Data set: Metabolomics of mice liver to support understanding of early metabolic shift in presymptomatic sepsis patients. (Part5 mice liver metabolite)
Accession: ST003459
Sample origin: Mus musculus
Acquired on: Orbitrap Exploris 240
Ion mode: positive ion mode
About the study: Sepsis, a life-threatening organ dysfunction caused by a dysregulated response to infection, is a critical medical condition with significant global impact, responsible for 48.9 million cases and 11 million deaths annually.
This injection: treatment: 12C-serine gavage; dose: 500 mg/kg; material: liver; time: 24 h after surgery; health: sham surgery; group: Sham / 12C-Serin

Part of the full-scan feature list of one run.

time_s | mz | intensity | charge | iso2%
242 | 191.103 | 3.5e5 | 1 | -
244 | 114.091 | 2.2e5 | - | -
245 | 118.086 | 1.1e6 | - | -
247 | 150.055 | 8.0e5 | 1 | -
247 | 168.066 | 7.3e5 | 1 | -
248 | 86.096 | 9.8e5 | 1 | -
248 | 69.045 | 4.6e5 | - | -
250 | 384.188 | 2.6e5 | 1 | -
251 | 317.116 | 3.6e5 | 1 | 18
251 | 345.224 | 3.3e5 | 1 | -
251 | 448.209 | 3.0e5 | 1 | -
251 | 162.956 | 2.3e5 | - | -
251 | 363.121 | 2.0e5 | 1 | -
252 | 232.027 | 9.2e5 | 1 | 11
252 | 447.203 | 5.6e5 | - | -
252 | 317.182 | 3.0e5 | 1 | -
252 | 763.311 | 2.3e5 | 1 | -
252 | 578.297 | 2.3e5 | 1 | -
252 | 278.135 | 1.9e5 | 1 | -
253 | 221.095 | 5.6e5 | 1 | 4
253 | 264.138 | 3.5e5 | 1 | -
254 | 237.090 | 2.8e5 | - | -
254 | 114.091 | 2.2e5 | - | -
254 | 143.081 | 4.5e5 | - | -
254 | 367.143 | 3.3e5 | - | -
254 | 265.112 | 1.9e5 | - | -
255 | 261.094 | 5.2e5 | - | -
255 | 239.113 | 4.8e5 | - | -
255 | 256.139 | 3.8e5 | - | -
255 | 90.055 | 2.3e5 | - | -
256 | 138.043 | 4.0e5 | 1 | -
256 | 268.141 | 2.3e5 | - | -
256 | 355.173 | 2.1e5 | 1 | -
257 | 335.006 | 5.3e5 | 1 | 44
257 | 89.964 | 4.7e5 | 1 | -
257 | 74.096 | 4.0e5 | 1 | -
257 | 273.084 | 1.6e6 | 1 | -
257 | 295.066 | 8.8e5 | 1 | -
257 | 90.055 | 5.9e5 | - | -
257 | 175.002 | 3.5e5 | - | -
